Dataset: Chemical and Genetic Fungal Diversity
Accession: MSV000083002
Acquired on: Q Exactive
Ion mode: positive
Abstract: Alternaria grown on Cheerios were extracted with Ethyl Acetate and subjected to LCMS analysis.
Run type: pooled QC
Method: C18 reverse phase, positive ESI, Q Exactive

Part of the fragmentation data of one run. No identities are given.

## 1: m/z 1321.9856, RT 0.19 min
1321.9862 100
1189.9497 3
1145.9242 2
1089.9775 3
1077.9391 1
989.9706 1
977.9614 3
765.9492 1
321.9303 2
287.1188 1
250.9125 3
247.9329 10
246.9215 1
245.9379 2
167.1788 1
161.9924 1

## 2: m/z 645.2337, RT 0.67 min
449.1321 14
448.1289 100
393.0692 11
392.0663 100
374.0557 5
345.0165 7
336.0039 16

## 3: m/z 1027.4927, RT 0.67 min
1027.4910 9
831.3911 3
830.3858 7
634.2875 3
449.1314 9
448.1284 100
393.0686 7
392.0659 88
374.0554 4
345.0161 4
336.0035 12

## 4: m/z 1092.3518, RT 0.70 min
449.1313 13
448.1283 100
393.0687 10
392.0659 90
374.0556 4
345.0161 7
336.0034 16

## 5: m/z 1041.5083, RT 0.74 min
1041.5067 5
845.4059 3
844.4006 8
648.3035 3
647.2969 6
449.1315 11
448.1285 100
393.0688 9
392.0661 93
374.0556 4
345.0163 5
336.0037 12

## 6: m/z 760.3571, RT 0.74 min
545.2431 5
449.1319 16
448.1289 100
417.1584 6
393.0693 11
392.0663 79
368.0786 8
348.1380 5
345.0166 3
336.0038 11
279.1269 3

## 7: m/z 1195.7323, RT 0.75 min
617.3687 14
616.3657 100
603.3546 13
602.3514 91

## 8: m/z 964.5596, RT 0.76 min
617.3700 10
616.3670 9
603.3553 22
602.3521 100

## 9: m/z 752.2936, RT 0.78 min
556.1936 21
555.1905 100
554.1835 18
526.1883 4
448.1288 18
392.0662 19

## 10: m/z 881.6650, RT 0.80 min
622.2321 6
594.3856 12
481.3017 3
453.3068 3
448.1289 8
392.0663 8
289.2930 11
288.2896 100
194.1176 3
114.0549 4

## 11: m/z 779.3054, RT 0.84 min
449.1318 16
448.1287 100
393.0690 11
392.0661 93
374.0557 4
345.0162 5
336.0037 13

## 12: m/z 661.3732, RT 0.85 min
315.1773 7
301.1617 22
284.1540 5
283.1513 67
269.1354 6
253.1406 6
239.1250 4
208.1022 5
207.0988 100
178.0924 3
177.0883 84
163.0725 5

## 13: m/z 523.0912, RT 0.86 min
523.0923 100
468.0320 7
467.0293 56
466.0216 5
439.0352 2
428.0185 4
424.0110 3
411.0143 7
402.0398 2
397.0245 4
363.0151 5
362.0079 12
346.0128 4
345.0048 4

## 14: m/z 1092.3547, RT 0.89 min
449.1307 13
448.1277 100
393.0681 11
392.0654 100
374.0551 5
350.0549 3
345.0158 8
336.0032 18

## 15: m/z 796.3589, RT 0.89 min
600.2565 24
599.2535 100
581.2421 10
569.2438 5
459.2063 11
449.1307 5
448.1285 12
432.0974 7
429.1955 8
409.0816 7
402.1482 6
393.0737 6
392.0735 36
391.0709 76
384.1378 11
363.0757 11
336.0080 4
335.0082 21
308.0162 4
307.0134 33

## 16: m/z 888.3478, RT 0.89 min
527.1234 7
456.1099 6
449.1316 12
448.1285 100
423.2162 5
393.0688 10
392.0659 96
374.0556 4
345.0163 6
336.0035 13

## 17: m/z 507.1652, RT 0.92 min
471.3113 7
449.1319 13
448.1289 95
421.2740 4
393.0691 10
392.0664 100
374.0558 5
350.0555 3
345.0166 7
336.0039 17

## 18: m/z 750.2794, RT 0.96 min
449.1319 15
448.1288 100
393.0690 11
392.0663 83
374.0558 4
345.0164 5
336.0038 11

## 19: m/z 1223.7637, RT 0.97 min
631.3846 9
630.3814 63
617.3694 13
616.3665 100

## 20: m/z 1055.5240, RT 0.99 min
1055.5236 7
449.1314 9
448.1284 100
393.0687 7
392.0660 86
374.0556 3
345.0162 4
336.0036 11

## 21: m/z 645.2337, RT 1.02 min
449.1320 13
448.1290 100
393.0695 10
392.0664 97
374.0561 5
345.0165 6
336.0039 16

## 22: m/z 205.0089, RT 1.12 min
205.0099 5
187.0754 3
182.9939 7
182.0402 10
181.9928 100
181.0287 13
180.9966 4
180.0449 20
164.0308 4
163.0181 10
162.0342 13
158.9769 57
149.0235 11
140.9660 5
139.9822 7
116.9662 5
57.0702 4

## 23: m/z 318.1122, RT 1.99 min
301.1437 5
301.0654 5
295.8789 12
295.0961 7
290.0915 34
285.8941 16
278.0503 41
277.0546 7
273.0836 8
272.0808 100
267.8829 22
254.0695 11
246.0889 5
240.9090 5
222.8990 4
179.0336 4
145.0648 7

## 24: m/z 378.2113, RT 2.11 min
378.2138 9
356.1979 15
355.2379 4
355.1954 100
354.2006 5
225.0607 15
211.0440 22
197.0287 22
183.0135 9
74.0966 10
71.0856 3

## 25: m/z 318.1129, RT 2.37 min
301.1438 4
295.0961 8
290.0912 36
278.0501 22
277.0540 4
273.0839 5
272.0807 100
267.8824 6
257.1531 3
254.0698 8
246.0882 4
236.0595 3
197.0447 5

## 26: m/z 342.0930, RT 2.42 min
342.0911 3
320.0793 8
319.0768 68
318.0819 3
313.0602 14
312.0529 27
301.0655 13
296.0611 11
288.0515 9
287.0453 4
279.0527 11
278.0503 100
277.0543 6
272.0799 5
270.0427 7
240.9673 4
231.9858 3
230.9823 13
226.9511 7
212.9722 12
166.9825 7
105.0339 3

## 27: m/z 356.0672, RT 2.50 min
333.0545 6
329.0732 13
328.0714 97
327.0767 3
310.1230 3
310.0622 3
287.0443 6
285.0095 3
272.0091 53
258.9779 5
258.0916 3
255.0018 6
253.9984 100
240.9667 23
235.9879 13
230.9825 22
226.9511 28
212.9720 28
91.0573 13
74.0965 4

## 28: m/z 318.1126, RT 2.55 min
301.1430 6
295.0960 8
290.0912 32
278.0502 17
273.0843 6
272.0807 100
267.8825 4
257.1538 4
254.0698 10
246.0886 5
197.0445 6

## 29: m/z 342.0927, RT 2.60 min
342.0906 3
320.0789 9
319.0767 59
318.0818 4
313.0606 11
312.0527 21
301.0657 11
296.0615 10
288.0519 8
279.0522 8
278.0503 100
277.0542 5
270.0424 5
240.9674 4
230.9827 9
226.9519 7
212.9719 10
166.9818 7
109.1012 3

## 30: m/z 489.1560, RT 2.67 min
449.1298 12
448.1289 72
418.9951 5
393.0692 12
392.0663 100
374.0542 5
345.0165 8
336.0040 17

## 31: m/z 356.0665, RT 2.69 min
333.0553 5
329.0740 11
328.0714 100
310.0620 3
286.0603 4
273.0118 3
272.0089 51
258.9777 3
255.0016 5
253.9984 82
240.9666 22
235.9875 11
230.9823 18
226.9511 23
212.9717 21
91.0574 7

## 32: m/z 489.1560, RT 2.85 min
449.1307 11
448.1287 70
419.0889 3
418.9949 3
393.0691 14
392.0663 100
391.0615 4
374.0555 5
350.0549 3
345.0163 9
336.0041 17
334.9971 3
278.9829 4

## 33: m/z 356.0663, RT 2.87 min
333.0540 6
329.0735 12
328.0715 100
310.0603 3
295.0247 3
287.0456 3
286.0609 5
273.0132 3
272.0091 54
258.9784 4
255.0021 7
253.9985 94
240.9669 21
235.9880 11
230.9826 16
226.9513 24
212.9719 23
91.0574 6

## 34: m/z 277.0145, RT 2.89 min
277.0166 8
272.0807 76
254.0712 8
253.9990 13
236.9890 6
235.9878 100
235.1693 40
230.9825 26
229.0746 4
227.9530 4
226.9512 78
221.1171 14
212.9717 51
203.1071 9
165.0548 4
161.0960 11
157.0499 5
99.9480 4
95.0856 5
90.9478 4
71.0857 5
57.0702 17

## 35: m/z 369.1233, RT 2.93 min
369.1232 40
339.1123 7
328.0707 3
301.0592 4
293.0573 7
289.0557 7
288.0527 100
287.0459 4
285.0296 24
283.0501 8
272.9930 3
271.0457 7
270.0422 68
254.9823 6
252.0301 5
251.0231 7
244.9978 4
230.9825 17
226.9512 11
212.9720 14

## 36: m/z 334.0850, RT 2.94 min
334.0815 17
322.0772 4
312.0713 4
311.0687 29
303.1593 4
294.0614 12
293.0582 100
289.0558 6
288.0526 78
278.0508 11
272.0800 5
271.0457 4
270.0644 4
270.0420 62
252.0303 7
176.9848 5
158.9739 8

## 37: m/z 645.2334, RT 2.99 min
449.1318 11
448.1291 100
393.0691 8
392.0664 88
345.0170 4
336.0039 15

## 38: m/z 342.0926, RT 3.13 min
342.0923 6
320.0790 8
319.0768 60
312.0530 8
301.0664 10
296.0609 9
279.0525 12
278.0503 100
277.0544 5
230.9827 3
166.9818 4
109.1013 4

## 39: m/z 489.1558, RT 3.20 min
449.1325 12
448.1291 80
393.0693 13
392.0664 100
391.0584 5
374.0558 6
350.0556 4
345.0165 9
336.0041 20
334.9964 4

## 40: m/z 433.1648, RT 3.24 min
433.1649 73
392.0668 12
378.0507 63
360.0410 5
345.0172 9
336.0409 4
336.0035 6
334.9971 4
295.0962 7
290.0913 29
273.0844 8
272.0807 100
254.0696 9
236.0585 4
229.0744 4
130.1592 4
119.0856 4

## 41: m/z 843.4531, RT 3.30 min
843.4519 68
647.3513 25
646.3480 100
604.3380 9
518.2673 3
508.2730 12
506.2647 4
490.2666 13
451.2595 4
434.1967 3
394.2020 4
368.1493 4
358.1660 5
340.1544 15

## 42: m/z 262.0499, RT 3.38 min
256.9396 6
239.0344 10
238.9298 8
234.0285 14
221.0234 5
219.1739 5
217.0218 3
216.0180 100
205.1225 13
198.0073 29
179.9961 3
163.1120 4
57.0702 29

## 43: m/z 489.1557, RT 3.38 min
449.1319 10
448.1290 74
393.0692 12
392.0664 100
391.0582 5
374.0561 5
350.0552 4
345.0165 9
336.0040 19
334.9958 3
278.9829 3

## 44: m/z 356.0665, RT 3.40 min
333.0545 5
329.0736 11
328.0715 100
310.0607 4
295.0246 4
286.0609 3
273.0111 4
272.0091 56
258.9768 5
255.0015 6
253.9986 94
240.9669 22
235.9880 12
230.9825 10
226.9511 23
212.9719 17

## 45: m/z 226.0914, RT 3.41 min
209.1533 42
207.1377 75
199.0198 34
184.0966 51
167.1064 46
165.0910 36
123.1171 34
123.0806 45
123.0441 83
121.1011 41
109.1012 92
107.0855 59
97.1013 35
95.0855 90
93.0699 52
85.0648 35
83.0855 48
81.0700 81
71.0492 54
69.0700 50
67.0543 40
57.0702 100

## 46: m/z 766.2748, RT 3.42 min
570.1765 3
569.1706 14
525.1807 7
449.1317 14
448.1289 100
393.0700 9
392.0663 81
374.0567 4
345.0163 4
336.0040 11

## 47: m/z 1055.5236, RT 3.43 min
1055.5233 10
859.4224 4
449.1319 10
448.1287 100
393.0690 7
392.0662 82
345.0162 3
336.0036 9

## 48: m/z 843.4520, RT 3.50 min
843.4518 68
647.3505 21
646.3481 100
604.3383 9
508.2733 11
506.2666 3
490.2681 13
461.2435 3
451.2669 4
422.1953 4
368.1484 4
358.1646 4
340.1542 15

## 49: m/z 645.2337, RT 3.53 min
449.1320 12
448.1289 100
393.0692 10
392.0663 97
374.0560 4
345.0166 6
336.0039 15

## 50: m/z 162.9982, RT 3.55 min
145.0648 4
140.9821 6
140.0298 13
139.9822 100
138.9860 4
135.0805 4
116.9662 26
105.0335 24
98.9554 3
80.9451 8

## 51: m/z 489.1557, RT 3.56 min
449.1320 12
448.1288 76
393.0691 13
392.0662 100
391.0583 5
374.0554 6
350.0553 4
345.0165 10
336.0040 19
334.9954 3
278.9823 3

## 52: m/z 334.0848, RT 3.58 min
334.0836 19
311.0689 27
294.0612 10
293.0583 100
289.0554 7
288.0529 77
278.0498 4
271.0453 5
270.0424 65
252.0307 8
176.9845 5
158.9739 9

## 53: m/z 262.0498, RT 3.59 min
256.9404 7
239.0341 13
238.9292 8
234.0284 14
221.0220 5
219.1740 4
218.0810 3
217.0855 8
217.0214 3
216.0181 100
205.1224 14
198.0062 30
197.0650 9
179.9955 4
175.0700 4
163.1120 4
145.1013 3
57.0702 29
56.9649 3

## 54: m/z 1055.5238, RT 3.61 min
1055.5237 9
859.4221 3
662.3205 3
449.1317 11
448.1286 100
393.0688 8
392.0662 86
345.0164 4
336.0038 11

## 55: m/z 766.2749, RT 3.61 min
570.1716 3
569.1700 17
525.1809 8
449.1317 14
448.1288 100
446.1335 4
393.0688 10
392.0662 84
390.0709 4
374.0554 3
345.0158 4
336.0040 13

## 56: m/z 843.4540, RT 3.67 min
843.4518 73
647.3509 23
646.3480 100
604.3371 10
518.2644 4
508.2725 13
490.2677 15
461.2436 3
434.1970 3
422.1935 3
394.2019 3
368.1498 4
358.1638 5
353.1754 4
340.1540 14

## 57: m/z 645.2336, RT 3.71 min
449.1319 13
448.1289 100
393.0691 10
392.0663 93
374.0559 4
345.0164 6
336.0039 14

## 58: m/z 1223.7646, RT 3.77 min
631.3854 10
630.3822 61
617.3699 16
616.3668 100

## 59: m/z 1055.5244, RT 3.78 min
1055.5236 7
449.1316 12
448.1286 100
393.0689 8
392.0661 85
374.0558 3
345.0161 4
336.0037 11

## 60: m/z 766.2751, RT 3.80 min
570.1744 3
569.1703 16
525.1807 8
449.1322 15
448.1291 100
393.0692 10
392.0665 83
374.0561 3
345.0169 4
336.0039 11

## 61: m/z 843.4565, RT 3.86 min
843.4521 69
647.3514 25
646.3483 100
604.3375 9
518.2674 3
508.2728 11
506.2647 3
490.2675 13
451.2583 3
434.1975 3
422.1940 4
368.1487 3
358.1641 5
353.1746 3
340.1542 16

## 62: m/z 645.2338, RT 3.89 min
449.1320 11
448.1289 100
393.0691 9
392.0663 93
374.0556 4
345.0166 6
336.0039 16

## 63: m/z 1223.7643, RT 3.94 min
631.3854 10
630.3821 59
617.3699 15
616.3668 100
